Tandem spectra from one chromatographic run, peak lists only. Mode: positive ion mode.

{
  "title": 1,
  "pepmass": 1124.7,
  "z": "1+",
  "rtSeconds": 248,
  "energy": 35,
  "mz": [994.6, 995.6, 1037.7, 1038.7, 1065.6, 1066.6, 1095.6, 1096.7, 1105.6, 1106.6],
  "intensity": [6, 6, 3, 3, 73, 100, 3, 4, 16, 29]
}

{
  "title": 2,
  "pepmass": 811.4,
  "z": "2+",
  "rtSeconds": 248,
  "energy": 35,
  "mz": [666.1, 680.2, 681.1, 723.2, 736.7, 737.5, 787.9, 788.5, 793.2, 794.1, 1066.5, 1164.5, 1165.6, 1222.6],
  "intensity": [12, 49, 9, 9, 100, 20, 6, 14, 6, 6, 5, 13, 15, 5]
}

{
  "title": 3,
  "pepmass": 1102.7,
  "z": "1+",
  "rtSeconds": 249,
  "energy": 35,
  "mz": [485.4, 486.3, 607.3, 647.3, 648.3, 665.3, 666.3, 891.5, 892.4, 971.5, 1043.4, 1044.5, 1083.6, 1084.6],
  "intensity": [24, 16, 7, 29, 17, 100, 45, 6, 8, 7, 15, 14, 17, 24]
}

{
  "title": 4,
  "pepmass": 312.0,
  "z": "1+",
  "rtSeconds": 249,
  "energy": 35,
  "mz": [177.0, 204.1, 206.1, 210.0, 211.1, 242.1, 245.1, 246.1, 247.1, 248.1, 269.1, 270.0, 283.3, 284.0],
  "intensity": [8, 18, 9, 5, 6, 4, 5, 63, 19, 33, 5, 58, 19, 100]
}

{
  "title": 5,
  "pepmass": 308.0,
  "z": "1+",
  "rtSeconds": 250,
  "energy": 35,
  "mz": [175.0, 180.1, 202.0, 208.1, 209.2, 216.1, 223.0, 238.0, 244.0, 245.1, 266.0, 280.0],
  "intensity": [9, 3, 25, 7, 7, 2, 2, 3, 84, 11, 50, 100]
}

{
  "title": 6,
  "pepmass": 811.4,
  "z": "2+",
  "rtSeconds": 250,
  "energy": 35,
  "mz": [666.1, 680.1, 681.0, 722.7, 736.6, 737.5, 788.2, 793.2, 794.1, 1065.5, 1164.5, 1165.6, 1221.6, 1222.6],
  "intensity": [13, 50, 7, 11, 100, 13, 17, 8, 4, 7, 15, 10, 6, 5]
}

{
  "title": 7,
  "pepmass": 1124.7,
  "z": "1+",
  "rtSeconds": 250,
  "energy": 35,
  "mz": [863.5, 864.5, 994.6, 995.6, 1037.7, 1038.7, 1065.8, 1066.7, 1095.8, 1096.8, 1105.7, 1106.7],
  "intensity": [2, 2, 7, 8, 2, 4, 96, 100, 3, 4, 17, 32]
}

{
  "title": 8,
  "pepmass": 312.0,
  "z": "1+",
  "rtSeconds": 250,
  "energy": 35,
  "mz": [177.1, 204.1, 206.1, 210.1, 211.1, 245.3, 246.0, 247.0, 248.1, 249.2, 269.1, 270.0, 283.2, 284.0],
  "intensity": [7, 22, 9, 6, 6, 7, 61, 17, 30, 5, 5, 58, 19, 100]
}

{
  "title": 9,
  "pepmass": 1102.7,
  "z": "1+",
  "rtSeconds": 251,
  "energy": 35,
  "mz": [485.3, 486.3, 504.3, 607.3, 647.2, 648.3, 665.3, 666.3, 892.4, 971.5, 1043.4, 1044.4, 1083.7, 1084.7],
  "intensity": [26, 20, 9, 13, 25, 28, 100, 77, 10, 7, 11, 27, 18, 32]
}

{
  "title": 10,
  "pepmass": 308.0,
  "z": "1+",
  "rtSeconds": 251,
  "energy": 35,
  "mz": [175.1, 180.1, 202.0, 208.1, 209.2, 238.0, 244.1, 245.1, 266.0, 280.0],
  "intensity": [7, 2, 31, 8, 8, 4, 87, 12, 50, 100]
}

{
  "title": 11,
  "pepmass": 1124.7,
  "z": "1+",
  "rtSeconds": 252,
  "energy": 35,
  "mz": [863.6, 864.6, 994.6, 995.7, 1037.7, 1038.8, 1065.7, 1066.6, 1095.6, 1096.7, 1105.7, 1106.6],
  "intensity": [2, 2, 8, 7, 3, 4, 97, 100, 4, 3, 23, 27]
}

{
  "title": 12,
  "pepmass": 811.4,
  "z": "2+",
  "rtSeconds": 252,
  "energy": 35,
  "mz": [666.2, 680.2, 681.0, 722.8, 728.1, 736.3, 737.1, 788.2, 788.9, 793.7, 1066.5, 1164.5, 1165.6, 1222.6],
  "intensity": [18, 71, 8, 12, 8, 37, 100, 20, 7, 10, 8, 16, 18, 6]
}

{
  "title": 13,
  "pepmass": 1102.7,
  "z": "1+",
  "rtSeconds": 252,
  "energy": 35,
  "mz": [339.2, 485.3, 486.3, 607.2, 647.3, 648.3, 665.3, 666.3, 891.3, 892.4, 1043.4, 1044.4, 1083.6, 1084.6],
  "intensity": [5, 21, 13, 9, 28, 9, 100, 23, 6, 15, 13, 8, 22, 19]
}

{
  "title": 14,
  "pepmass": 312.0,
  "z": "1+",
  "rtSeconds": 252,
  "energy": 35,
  "mz": [177.1, 204.0, 206.0, 209.2, 210.2, 211.1, 245.5, 246.1, 247.1, 248.1, 249.2, 270.0, 283.0, 284.0],
  "intensity": [4, 18, 11, 4, 6, 6, 14, 44, 16, 26, 5, 63, 12, 100]
}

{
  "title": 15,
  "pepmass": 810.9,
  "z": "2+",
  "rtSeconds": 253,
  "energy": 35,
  "mz": [666.1, 679.8, 680.5, 722.6, 736.6, 787.9, 788.7, 793.2, 994.5, 1065.5, 1164.6, 1165.6, 1221.5, 1222.5],
  "intensity": [15, 31, 22, 13, 100, 11, 9, 7, 4, 9, 17, 9, 6, 5]
}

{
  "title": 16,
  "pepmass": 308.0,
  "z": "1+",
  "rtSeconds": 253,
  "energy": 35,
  "mz": [175.0, 180.2, 202.0, 208.1, 209.1, 223.0, 238.1, 244.0, 245.1, 265.9, 280.0],
  "intensity": [8, 4, 25, 9, 9, 2, 3, 84, 13, 51, 100]
}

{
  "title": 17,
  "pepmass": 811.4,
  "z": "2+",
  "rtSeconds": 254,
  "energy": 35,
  "mz": [666.2, 680.2, 680.9, 722.7, 736.7, 737.5, 788.3, 793.2, 794.1, 1065.5, 1066.5, 1164.5, 1165.5, 1222.6],
  "intensity": [11, 51, 9, 14, 100, 23, 17, 9, 7, 6, 6, 12, 15, 7]
}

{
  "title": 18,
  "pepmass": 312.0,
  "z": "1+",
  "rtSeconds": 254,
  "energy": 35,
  "mz": [177.1, 204.0, 206.0, 208.2, 209.2, 210.1, 211.2, 246.0, 247.1, 248.1, 249.1, 269.9, 283.0, 284.1],
  "intensity": [4, 23, 10, 3, 4, 5, 7, 58, 14, 28, 5, 62, 8, 100]
}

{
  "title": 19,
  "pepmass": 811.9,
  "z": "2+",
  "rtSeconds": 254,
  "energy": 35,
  "mz": [666.3, 680.0, 680.6, 722.8, 723.5, 737.0, 738.0, 788.6, 793.6, 1066.5, 1164.6, 1165.6, 1166.6, 1222.7],
  "intensity": [9, 10, 36, 7, 5, 100, 11, 17, 7, 6, 5, 12, 7, 5]
}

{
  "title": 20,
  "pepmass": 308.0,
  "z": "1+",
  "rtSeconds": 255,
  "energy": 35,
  "mz": [175.0, 180.1, 202.0, 208.1, 209.1, 238.1, 244.0, 245.1, 266.0, 280.0],
  "intensity": [8, 2, 29, 5, 9, 3, 86, 12, 55, 100]
}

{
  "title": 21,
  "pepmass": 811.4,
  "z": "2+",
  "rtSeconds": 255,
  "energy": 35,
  "mz": [666.5, 680.2, 681.0, 722.9, 736.7, 737.6, 788.6, 793.2, 793.9, 1065.4, 1066.5, 1164.6, 1165.6, 1222.6],
  "intensity": [13, 53, 21, 16, 100, 36, 23, 6, 7, 7, 10, 14, 21, 8]
}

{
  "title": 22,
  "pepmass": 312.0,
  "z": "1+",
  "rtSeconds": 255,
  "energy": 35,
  "mz": [177.1, 204.0, 206.0, 210.1, 211.1, 245.2, 246.1, 247.1, 248.0, 249.1, 269.2, 270.0, 283.1, 284.0],
  "intensity": [6, 20, 9, 6, 6, 7, 59, 20, 29, 4, 6, 53, 21, 100]
}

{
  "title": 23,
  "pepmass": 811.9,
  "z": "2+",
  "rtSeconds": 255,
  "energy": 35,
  "mz": [666.7, 680.4, 681.0, 723.4, 728.4, 736.7, 737.5, 738.5, 789.1, 794.0, 802.3, 1165.5, 1166.5, 1223.5],
  "intensity": [20, 36, 38, 14, 9, 39, 100, 7, 26, 17, 7, 7, 10, 8]
}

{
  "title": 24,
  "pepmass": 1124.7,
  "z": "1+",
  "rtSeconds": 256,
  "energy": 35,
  "mz": [863.4, 994.6, 995.7, 1037.6, 1038.6, 1065.7, 1066.7, 1095.6, 1096.8, 1105.7, 1106.6],
  "intensity": [2, 7, 7, 3, 4, 81, 100, 3, 4, 19, 27]
}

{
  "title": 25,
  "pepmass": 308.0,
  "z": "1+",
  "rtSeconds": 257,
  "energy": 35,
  "mz": [175.0, 180.2, 202.1, 208.2, 209.1, 238.0, 244.1, 245.1, 266.0, 280.1],
  "intensity": [9, 3, 26, 7, 9, 4, 92, 12, 52, 100]
}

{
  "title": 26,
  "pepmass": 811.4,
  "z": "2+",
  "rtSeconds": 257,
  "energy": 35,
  "mz": [665.7, 666.5, 680.1, 681.1, 722.8, 736.7, 737.5, 788.3, 788.9, 801.7, 1065.5, 1164.5, 1165.6, 1222.7],
  "intensity": [6, 9, 48, 11, 11, 100, 26, 19, 6, 6, 6, 17, 16, 6]
}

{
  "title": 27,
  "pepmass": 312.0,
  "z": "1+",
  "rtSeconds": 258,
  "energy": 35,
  "mz": [177.0, 204.0, 206.0, 209.2, 210.1, 211.2, 245.1, 246.1, 247.1, 248.1, 249.1, 270.0, 283.2, 284.1],
  "intensity": [4, 19, 11, 4, 6, 6, 6, 60, 13, 31, 5, 67, 18, 100]
}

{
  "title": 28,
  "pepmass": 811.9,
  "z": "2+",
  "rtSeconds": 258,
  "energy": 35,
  "mz": [666.6, 680.2, 681.0, 722.8, 737.0, 738.0, 788.6, 793.8, 802.3, 1066.5, 1164.7, 1165.7, 1166.7, 1222.6],
  "intensity": [10, 36, 15, 8, 100, 7, 17, 7, 6, 6, 8, 12, 6, 6]
}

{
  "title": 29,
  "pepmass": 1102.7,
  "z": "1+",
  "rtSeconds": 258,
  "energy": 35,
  "mz": [339.2, 485.3, 486.3, 607.3, 647.3, 648.3, 665.3, 666.3, 891.5, 892.5, 1043.3, 1044.3, 1083.8, 1084.7],
  "intensity": [7, 21, 14, 12, 33, 21, 100, 70, 7, 15, 16, 18, 24, 26]
}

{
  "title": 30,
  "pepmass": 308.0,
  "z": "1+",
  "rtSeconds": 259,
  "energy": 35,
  "mz": [175.1, 180.2, 202.0, 208.1, 209.1, 216.1, 223.0, 238.0, 244.0, 245.1, 265.9, 280.0],
  "intensity": [7, 4, 25, 8, 8, 2, 3, 2, 88, 13, 54, 100]
}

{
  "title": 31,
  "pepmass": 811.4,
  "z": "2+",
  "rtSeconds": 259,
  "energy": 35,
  "mz": [665.9, 666.6, 680.1, 680.9, 722.4, 736.6, 737.5, 787.9, 788.5, 793.1, 1065.5, 1164.6, 1165.5, 1221.5],
  "intensity": [7, 7, 48, 8, 6, 100, 19, 9, 13, 7, 8, 18, 9, 6]
}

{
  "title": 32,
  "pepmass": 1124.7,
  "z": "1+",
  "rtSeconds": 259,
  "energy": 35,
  "mz": [863.4, 864.5, 994.6, 995.7, 1037.7, 1038.7, 1065.7, 1066.7, 1095.7, 1096.7, 1105.7, 1106.6],
  "intensity": [2, 2, 5, 6, 3, 4, 81, 100, 3, 3, 18, 25]
}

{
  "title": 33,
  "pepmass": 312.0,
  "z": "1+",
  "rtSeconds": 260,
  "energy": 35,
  "mz": [177.0, 204.1, 206.1, 210.2, 211.2, 245.1, 246.1, 247.2, 248.1, 249.1, 269.1, 270.0, 283.2, 284.1],
  "intensity": [6, 19, 9, 5, 6, 4, 59, 17, 31, 4, 6, 52, 21, 100]
}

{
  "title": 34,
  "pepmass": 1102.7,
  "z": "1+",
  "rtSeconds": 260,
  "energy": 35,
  "mz": [485.2, 486.2, 607.3, 647.4, 648.4, 665.3, 666.3, 891.3, 892.3, 893.4, 1043.4, 1044.6, 1083.6, 1084.7],
  "intensity": [26, 17, 7, 37, 22, 100, 64, 10, 14, 9, 13, 19, 19, 35]
}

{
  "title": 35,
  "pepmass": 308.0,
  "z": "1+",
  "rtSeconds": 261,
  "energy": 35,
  "mz": [175.1, 180.1, 202.0, 208.1, 209.2, 223.0, 237.9, 244.1, 245.2, 266.0, 280.0],
  "intensity": [9, 4, 29, 7, 10, 3, 2, 88, 12, 55, 100]
}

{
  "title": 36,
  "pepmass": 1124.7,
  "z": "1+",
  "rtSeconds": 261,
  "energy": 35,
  "mz": [898.6, 994.6, 995.6, 1037.7, 1038.6, 1065.7, 1066.6, 1095.7, 1096.7, 1105.7, 1106.7],
  "intensity": [2, 6, 7, 3, 5, 96, 100, 3, 4, 20, 24]
}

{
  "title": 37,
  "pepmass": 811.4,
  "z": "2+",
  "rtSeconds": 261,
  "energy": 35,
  "mz": [666.1, 679.9, 680.5, 722.7, 728.1, 736.3, 737.0, 788.1, 793.3, 1065.5, 1164.5, 1165.6, 1221.6, 1222.6],
  "intensity": [18, 45, 48, 21, 9, 81, 100, 31, 12, 11, 23, 19, 10, 9]
}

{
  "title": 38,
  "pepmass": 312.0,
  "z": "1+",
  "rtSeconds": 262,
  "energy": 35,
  "mz": [176.9, 203.9, 206.1, 209.1, 210.1, 211.1, 246.1, 247.1, 248.1, 249.1, 269.9, 282.2, 283.1, 284.1],
  "intensity": [6, 21, 9, 4, 6, 5, 65, 14, 30, 5, 59, 3, 11, 100]
}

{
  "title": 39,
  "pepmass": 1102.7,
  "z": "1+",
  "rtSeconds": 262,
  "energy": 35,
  "mz": [485.2, 486.3, 607.5, 608.4, 647.3, 648.3, 665.2, 666.3, 892.5, 971.4, 1043.7, 1044.5, 1083.7, 1084.6],
  "intensity": [22, 24, 11, 10, 32, 21, 100, 92, 11, 9, 17, 16, 25, 31]
}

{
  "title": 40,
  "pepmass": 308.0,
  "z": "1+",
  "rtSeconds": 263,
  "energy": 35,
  "mz": [175.1, 180.1, 202.1, 208.1, 209.1, 222.9, 238.0, 244.0, 245.1, 266.0, 280.0],
  "intensity": [8, 3, 29, 8, 9, 2, 4, 83, 12, 51, 100]
}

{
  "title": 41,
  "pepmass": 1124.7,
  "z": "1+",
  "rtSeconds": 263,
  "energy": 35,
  "mz": [863.5, 994.6, 995.6, 1037.7, 1038.7, 1065.7, 1066.7, 1095.7, 1096.7, 1105.7, 1106.7],
  "intensity": [3, 8, 6, 4, 3, 100, 77, 4, 3, 23, 20]
}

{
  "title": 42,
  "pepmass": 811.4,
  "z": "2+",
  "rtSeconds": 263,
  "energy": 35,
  "mz": [666.1, 680.0, 680.6, 722.7, 736.4, 737.0, 787.8, 788.6, 793.2, 1065.5, 1164.6, 1165.6, 1221.6, 1222.5],
  "intensity": [18, 46, 30, 18, 100, 68, 16, 15, 12, 11, 22, 15, 10, 7]
}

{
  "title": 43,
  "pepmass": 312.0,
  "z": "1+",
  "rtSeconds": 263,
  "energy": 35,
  "mz": [177.0, 204.0, 206.0, 210.1, 211.1, 245.3, 246.1, 247.1, 248.1, 249.1, 269.3, 270.0, 283.2, 284.0],
  "intensity": [6, 17, 7, 5, 7, 6, 54, 17, 27, 4, 7, 48, 16, 100]
}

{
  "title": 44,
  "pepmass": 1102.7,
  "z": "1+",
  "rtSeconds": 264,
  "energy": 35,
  "mz": [485.4, 486.3, 487.4, 607.3, 647.2, 648.3, 665.2, 666.4, 891.6, 892.5, 1043.6, 1044.5, 1083.8, 1084.7],
  "intensity": [22, 17, 9, 11, 39, 26, 100, 83, 13, 10, 10, 25, 14, 44]
}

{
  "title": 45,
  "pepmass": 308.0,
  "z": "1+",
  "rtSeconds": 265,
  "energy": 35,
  "mz": [175.1, 180.1, 202.0, 208.1, 209.1, 222.9, 238.0, 244.0, 245.2, 266.0, 280.0],
  "intensity": [6, 3, 24, 7, 9, 2, 4, 83, 14, 49, 100]
}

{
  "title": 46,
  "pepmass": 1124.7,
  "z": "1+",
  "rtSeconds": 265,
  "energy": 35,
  "mz": [863.6, 994.6, 995.6, 1037.7, 1038.7, 1065.7, 1066.6, 1095.7, 1096.7, 1105.7, 1106.6],
  "intensity": [2, 7, 6, 3, 3, 100, 88, 4, 3, 19, 22]
}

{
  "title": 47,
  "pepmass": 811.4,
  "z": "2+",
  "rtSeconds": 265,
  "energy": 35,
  "mz": [666.5, 680.2, 681.0, 722.7, 736.7, 737.5, 788.2, 788.9, 793.7, 1066.6, 1164.5, 1165.6, 1221.7, 1222.6],
  "intensity": [13, 50, 13, 14, 100, 29, 17, 7, 9, 7, 11, 14, 6, 8]
}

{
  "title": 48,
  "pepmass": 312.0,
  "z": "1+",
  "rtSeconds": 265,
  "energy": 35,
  "mz": [177.1, 204.0, 206.0, 209.1, 210.1, 211.1, 246.1, 247.1, 248.0, 249.1, 269.1, 270.0, 283.2, 284.1],
  "intensity": [5, 21, 10, 5, 6, 6, 60, 17, 30, 5, 8, 57, 22, 100]
}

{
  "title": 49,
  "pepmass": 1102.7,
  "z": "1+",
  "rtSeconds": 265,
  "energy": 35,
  "mz": [485.3, 486.3, 607.2, 647.3, 648.4, 665.3, 666.3, 891.6, 892.4, 893.5, 1043.4, 1044.5, 1083.6, 1084.6],
  "intensity": [27, 19, 11, 34, 21, 100, 89, 7, 9, 7, 16, 22, 17, 39]
}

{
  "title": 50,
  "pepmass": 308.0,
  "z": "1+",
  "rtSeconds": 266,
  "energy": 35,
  "mz": [175.0, 180.2, 202.0, 208.1, 209.2, 238.1, 244.0, 245.1, 266.0, 280.0],
  "intensity": [8, 2, 27, 8, 10, 3, 83, 11, 49, 100]
}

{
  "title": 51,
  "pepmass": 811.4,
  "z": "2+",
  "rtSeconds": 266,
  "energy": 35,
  "mz": [666.1, 680.1, 680.9, 722.7, 727.9, 736.6, 737.5, 788.1, 793.6, 801.8, 1065.5, 1164.5, 1165.6, 1221.6],
  "intensity": [12, 48, 7, 13, 5, 100, 12, 16, 8, 7, 7, 15, 10, 7]
}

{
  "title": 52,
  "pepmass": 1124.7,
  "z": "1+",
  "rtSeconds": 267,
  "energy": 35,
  "mz": [994.6, 995.6, 1037.6, 1038.7, 1065.7, 1066.6, 1095.6, 1096.7, 1105.6, 1106.6],
  "intensity": [6, 6, 3, 3, 79, 100, 3, 3, 17, 27]
}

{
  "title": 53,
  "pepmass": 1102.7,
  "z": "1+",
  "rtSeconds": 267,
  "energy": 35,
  "mz": [339.2, 485.3, 486.3, 607.3, 647.3, 648.3, 665.3, 666.3, 891.4, 892.4, 1043.4, 1044.5, 1083.6, 1084.5],
  "intensity": [7, 20, 14, 8, 30, 12, 100, 33, 5, 12, 15, 8, 21, 18]
}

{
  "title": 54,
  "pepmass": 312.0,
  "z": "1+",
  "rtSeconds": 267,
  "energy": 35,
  "mz": [177.0, 204.0, 206.1, 209.1, 210.1, 211.2, 245.3, 246.1, 247.2, 248.2, 249.1, 269.9, 283.2, 284.0],
  "intensity": [8, 23, 9, 4, 7, 8, 5, 57, 17, 28, 5, 56, 17, 100]
}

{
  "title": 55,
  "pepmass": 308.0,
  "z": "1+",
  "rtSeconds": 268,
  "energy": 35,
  "mz": [175.1, 180.1, 202.1, 208.1, 209.1, 216.1, 223.0, 238.0, 244.1, 245.2, 265.9, 280.0],
  "intensity": [9, 3, 31, 7, 9, 3, 3, 2, 90, 15, 52, 100]
}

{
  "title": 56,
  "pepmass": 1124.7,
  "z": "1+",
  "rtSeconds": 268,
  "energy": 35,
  "mz": [864.5, 994.7, 995.7, 1037.8, 1038.8, 1065.7, 1066.6, 1095.6, 1096.8, 1105.7, 1106.7],
  "intensity": [2, 8, 7, 3, 4, 84, 100, 3, 4, 20, 25]
}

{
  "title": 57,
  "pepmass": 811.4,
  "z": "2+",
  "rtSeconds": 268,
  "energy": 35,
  "mz": [665.9, 666.7, 680.1, 681.0, 722.4, 723.1, 736.3, 737.2, 788.2, 793.8, 1065.5, 1066.5, 1164.6, 1165.6],
  "intensity": [6, 12, 55, 12, 8, 13, 48, 100, 16, 13, 8, 8, 14, 13]
}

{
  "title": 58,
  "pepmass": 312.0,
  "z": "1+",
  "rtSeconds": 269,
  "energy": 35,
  "mz": [177.0, 204.1, 206.0, 209.1, 210.1, 211.2, 245.1, 246.1, 247.1, 248.1, 269.1, 269.9, 283.2, 284.0],
  "intensity": [7, 20, 11, 5, 6, 7, 7, 62, 24, 36, 9, 51, 28, 100]
}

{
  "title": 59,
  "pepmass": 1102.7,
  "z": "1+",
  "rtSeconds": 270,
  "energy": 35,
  "mz": [339.2, 485.3, 486.3, 607.3, 647.3, 648.4, 665.3, 666.4, 891.3, 892.4, 1043.5, 1044.5, 1083.5, 1084.6],
  "intensity": [8, 26, 16, 9, 30, 14, 100, 54, 7, 15, 14, 14, 19, 28]
}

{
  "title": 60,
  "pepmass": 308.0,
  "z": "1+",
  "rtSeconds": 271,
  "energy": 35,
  "mz": [175.1, 180.1, 202.0, 208.0, 209.1, 223.1, 238.0, 244.1, 245.2, 266.0, 280.0],
  "intensity": [8, 4, 24, 6, 8, 2, 2, 81, 11, 49, 100]
}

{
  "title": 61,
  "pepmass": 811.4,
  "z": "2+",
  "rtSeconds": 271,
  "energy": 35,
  "mz": [665.8, 666.5, 680.1, 681.0, 723.0, 736.6, 737.6, 788.1, 793.5, 802.1, 1065.4, 1164.5, 1165.5, 1221.6],
  "intensity": [10, 8, 50, 9, 6, 100, 16, 16, 8, 6, 7, 15, 9, 6]
}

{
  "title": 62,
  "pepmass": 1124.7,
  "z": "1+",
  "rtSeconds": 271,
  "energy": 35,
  "mz": [994.6, 995.6, 1037.7, 1038.6, 1065.7, 1066.7, 1095.7, 1096.7, 1105.6, 1106.6],
  "intensity": [5, 8, 3, 3, 73, 100, 2, 4, 16, 26]
}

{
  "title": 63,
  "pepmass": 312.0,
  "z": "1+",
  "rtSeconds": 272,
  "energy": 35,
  "mz": [177.2, 204.0, 206.1, 209.2, 210.2, 211.2, 245.3, 246.1, 247.1, 248.2, 249.2, 269.9, 283.0, 284.0],
  "intensity": [6, 19, 9, 4, 5, 5, 8, 55, 18, 28, 4, 55, 15, 100]
}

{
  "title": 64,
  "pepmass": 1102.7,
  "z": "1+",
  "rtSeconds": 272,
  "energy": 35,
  "mz": [339.2, 485.3, 486.3, 607.3, 608.4, 647.3, 648.3, 665.3, 666.3, 892.4, 1043.4, 1044.4, 1083.9, 1084.7],
  "intensity": [10, 24, 20, 13, 10, 26, 26, 100, 85, 13, 12, 24, 22, 33]
}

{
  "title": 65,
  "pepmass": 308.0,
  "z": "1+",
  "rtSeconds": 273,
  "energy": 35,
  "mz": [175.1, 180.1, 202.0, 208.1, 209.1, 223.0, 238.0, 244.0, 245.1, 266.0, 280.0],
  "intensity": [9, 3, 29, 8, 9, 2, 3, 86, 13, 51, 100]
}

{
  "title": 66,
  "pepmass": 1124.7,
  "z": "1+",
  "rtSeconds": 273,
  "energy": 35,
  "mz": [863.6, 864.6, 994.6, 995.6, 1037.6, 1038.7, 1065.7, 1066.6, 1095.7, 1096.7, 1105.7, 1106.7],
  "intensity": [2, 2, 8, 7, 3, 3, 100, 85, 4, 4, 24, 22]
}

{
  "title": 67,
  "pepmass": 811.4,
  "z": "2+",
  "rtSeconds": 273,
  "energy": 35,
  "mz": [666.2, 680.1, 681.0, 722.7, 736.7, 737.5, 788.2, 789.0, 793.2, 994.4, 1065.5, 1164.6, 1165.6, 1221.5],
  "intensity": [13, 49, 11, 13, 100, 20, 17, 6, 6, 5, 6, 13, 11, 6]
}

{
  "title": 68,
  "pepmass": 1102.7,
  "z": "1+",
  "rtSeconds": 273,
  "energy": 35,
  "mz": [485.3, 486.2, 607.3, 647.3, 648.4, 665.2, 666.4, 891.4, 892.4, 970.4, 1043.5, 1044.6, 1083.5, 1084.7],
  "intensity": [21, 10, 9, 30, 10, 100, 30, 8, 9, 7, 18, 7, 17, 21]
}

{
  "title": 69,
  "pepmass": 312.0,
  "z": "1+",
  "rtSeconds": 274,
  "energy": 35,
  "mz": [177.1, 204.0, 206.1, 209.1, 210.1, 211.2, 245.3, 246.1, 247.1, 248.0, 249.1, 269.9, 283.2, 284.0],
  "intensity": [5, 20, 9, 4, 6, 6, 6, 58, 15, 29, 4, 56, 16, 100]
}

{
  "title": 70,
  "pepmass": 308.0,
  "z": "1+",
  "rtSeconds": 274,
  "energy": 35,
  "mz": [175.1, 180.1, 202.1, 208.2, 209.1, 238.1, 244.1, 245.1, 265.9, 280.0],
  "intensity": [8, 3, 26, 7, 9, 3, 81, 11, 54, 100]
}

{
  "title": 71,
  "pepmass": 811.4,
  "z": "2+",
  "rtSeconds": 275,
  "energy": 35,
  "mz": [666.1, 680.1, 680.9, 722.6, 736.6, 737.4, 787.9, 788.6, 793.2, 801.8, 1065.5, 1164.6, 1165.6, 1221.7],
  "intensity": [14, 49, 8, 11, 100, 14, 8, 14, 7, 5, 7, 17, 10, 6]
}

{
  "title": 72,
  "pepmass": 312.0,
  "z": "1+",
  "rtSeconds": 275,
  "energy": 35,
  "mz": [177.0, 179.0, 204.0, 206.1, 210.1, 211.1, 245.2, 246.0, 247.1, 248.1, 268.9, 270.0, 283.1, 284.0],
  "intensity": [5, 4, 19, 10, 6, 8, 4, 55, 18, 31, 3, 52, 13, 100]
}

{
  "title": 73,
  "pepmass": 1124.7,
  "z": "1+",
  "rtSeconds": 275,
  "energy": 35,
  "mz": [994.6, 995.8, 1038.8, 1065.7, 1066.6, 1096.7, 1105.7, 1106.6],
  "intensity": [5, 6, 4, 60, 100, 4, 13, 29]
}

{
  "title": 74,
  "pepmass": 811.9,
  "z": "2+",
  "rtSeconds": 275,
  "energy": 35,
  "mz": [666.2, 680.3, 681.1, 722.8, 723.6, 736.9, 737.6, 788.5, 793.7, 802.2, 1066.6, 1165.5, 1166.6, 1222.7],
  "intensity": [11, 47, 14, 11, 7, 100, 36, 23, 10, 8, 7, 19, 8, 9]
}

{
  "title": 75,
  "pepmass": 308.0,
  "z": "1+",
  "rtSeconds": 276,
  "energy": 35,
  "mz": [175.0, 180.1, 202.0, 208.1, 209.1, 216.2, 223.0, 238.0, 244.1, 245.1, 265.9, 280.0],
  "intensity": [9, 4, 30, 6, 9, 3, 2, 3, 96, 12, 53, 100]
}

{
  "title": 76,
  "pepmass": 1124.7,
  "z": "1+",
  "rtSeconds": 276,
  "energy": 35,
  "mz": [864.5, 994.5, 995.6, 1038.7, 1065.7, 1066.6, 1095.7, 1096.8, 1105.7, 1106.6],
  "intensity": [2, 4, 7, 3, 66, 100, 4, 3, 15, 30]
}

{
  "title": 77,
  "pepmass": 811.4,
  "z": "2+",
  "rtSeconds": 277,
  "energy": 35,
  "mz": [666.1, 679.8, 680.5, 722.6, 736.7, 737.5, 787.8, 788.5, 793.2, 1066.5, 1164.5, 1165.6, 1221.5, 1222.6],
  "intensity": [12, 20, 37, 12, 100, 16, 8, 15, 7, 6, 14, 12, 6, 7]
}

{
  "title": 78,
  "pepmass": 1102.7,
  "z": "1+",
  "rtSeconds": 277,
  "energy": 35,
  "mz": [485.4, 486.4, 607.2, 647.2, 648.3, 665.3, 666.3, 891.4, 892.4, 971.5, 1043.5, 1044.5, 1083.6, 1084.6],
  "intensity": [30, 17, 7, 36, 23, 100, 62, 7, 12, 7, 14, 13, 15, 35]
}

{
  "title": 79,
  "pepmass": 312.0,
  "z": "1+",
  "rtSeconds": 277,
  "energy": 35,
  "mz": [177.0, 203.9, 206.0, 210.1, 211.1, 245.2, 246.0, 247.1, 248.1, 249.2, 269.1, 270.0, 283.2, 284.0],
  "intensity": [7, 20, 9, 6, 5, 6, 58, 15, 30, 4, 6, 49, 15, 100]
}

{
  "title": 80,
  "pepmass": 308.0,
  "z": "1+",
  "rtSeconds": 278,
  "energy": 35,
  "mz": [175.0, 180.1, 202.1, 208.1, 209.1, 216.0, 223.1, 238.0, 244.1, 245.2, 266.0, 280.1],
  "intensity": [7, 3, 29, 8, 8, 3, 2, 2, 86, 12, 53, 100]
}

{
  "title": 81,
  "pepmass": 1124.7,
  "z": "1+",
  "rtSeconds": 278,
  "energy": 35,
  "mz": [864.4, 994.6, 995.7, 1038.7, 1065.6, 1066.6, 1095.6, 1096.7, 1105.7, 1106.6],
  "intensity": [3, 4, 6, 4, 56, 100, 2, 3, 11, 24]
}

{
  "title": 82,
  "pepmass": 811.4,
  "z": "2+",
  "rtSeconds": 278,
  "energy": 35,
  "mz": [665.8, 666.5, 680.1, 681.0, 723.1, 736.7, 737.5, 788.1, 789.1, 801.9, 1065.5, 1164.5, 1165.5, 1222.6],
  "intensity": [7, 7, 53, 12, 8, 100, 18, 18, 8, 6, 8, 12, 12, 6]
}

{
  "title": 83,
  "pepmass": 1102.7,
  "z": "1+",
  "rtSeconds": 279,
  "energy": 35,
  "mz": [339.3, 485.3, 486.3, 504.2, 607.4, 647.3, 648.4, 665.3, 666.4, 892.4, 1043.4, 1044.3, 1083.6, 1084.7],
  "intensity": [5, 22, 14, 6, 9, 28, 13, 100, 38, 13, 13, 11, 20, 24]
}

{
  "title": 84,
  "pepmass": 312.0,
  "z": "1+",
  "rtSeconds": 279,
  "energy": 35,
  "mz": [177.1, 179.0, 204.0, 206.1, 209.1, 210.2, 211.1, 246.1, 247.1, 248.1, 249.1, 270.0, 283.3, 284.1],
  "intensity": [6, 3, 20, 9, 3, 5, 5, 64, 15, 31, 5, 61, 8, 100]
}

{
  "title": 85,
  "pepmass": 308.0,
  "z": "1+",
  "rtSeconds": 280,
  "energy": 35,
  "mz": [175.0, 180.1, 202.0, 208.1, 209.2, 223.1, 238.1, 244.1, 245.1, 265.9, 280.0],
  "intensity": [8, 4, 25, 7, 10, 2, 2, 88, 11, 48, 100]
}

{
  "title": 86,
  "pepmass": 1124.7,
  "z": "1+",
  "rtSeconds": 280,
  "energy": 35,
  "mz": [863.5, 994.7, 995.7, 1037.7, 1038.7, 1065.7, 1066.6, 1095.6, 1096.8, 1105.7, 1106.7],
  "intensity": [2, 6, 7, 4, 4, 100, 84, 3, 3, 22, 23]
}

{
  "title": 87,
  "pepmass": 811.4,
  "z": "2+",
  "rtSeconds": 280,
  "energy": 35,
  "mz": [666.2, 680.1, 681.0, 722.7, 736.4, 737.0, 788.2, 793.2, 794.0, 1065.5, 1164.6, 1165.6, 1221.5, 1222.5],
  "intensity": [17, 65, 13, 17, 69, 100, 23, 8, 7, 9, 20, 17, 8, 6]
}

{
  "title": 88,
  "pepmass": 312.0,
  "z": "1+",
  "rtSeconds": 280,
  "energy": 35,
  "mz": [177.1, 179.1, 204.0, 206.0, 209.2, 210.1, 211.1, 246.1, 247.1, 248.1, 249.1, 269.8, 283.2, 284.0],
  "intensity": [5, 3, 19, 9, 4, 7, 6, 52, 15, 31, 3, 58, 10, 100]
}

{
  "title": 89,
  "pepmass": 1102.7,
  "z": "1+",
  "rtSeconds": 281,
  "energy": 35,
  "mz": [339.3, 485.3, 486.3, 607.3, 647.3, 648.2, 665.3, 666.4, 891.4, 892.4, 1043.4, 1044.4, 1083.6, 1084.6],
  "intensity": [8, 24, 19, 12, 29, 19, 100, 60, 8, 9, 11, 17, 25, 29]
}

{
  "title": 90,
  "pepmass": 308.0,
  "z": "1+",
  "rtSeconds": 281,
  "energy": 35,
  "mz": [175.0, 180.1, 202.0, 208.1, 209.2, 216.1, 222.9, 238.0, 244.0, 245.1, 265.9, 280.0],
  "intensity": [9, 4, 31, 7, 9, 2, 3, 3, 87, 12, 54, 100]
}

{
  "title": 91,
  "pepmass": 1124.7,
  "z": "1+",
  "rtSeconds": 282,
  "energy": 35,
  "mz": [898.6, 994.6, 995.5, 1037.6, 1038.7, 1062.9, 1065.7, 1066.7, 1095.7, 1096.7, 1105.7, 1106.7],
  "intensity": [2, 7, 6, 4, 3, 2, 100, 93, 4, 4, 23, 24]
}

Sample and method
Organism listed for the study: Brassica oleracea var. capitata
Acquired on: LTQ-FT (Thermo Fisher Scientific)
Run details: treatment: 6t compost; tissue: leaf; organism: Brassica oleracea var. capitata
Dataset: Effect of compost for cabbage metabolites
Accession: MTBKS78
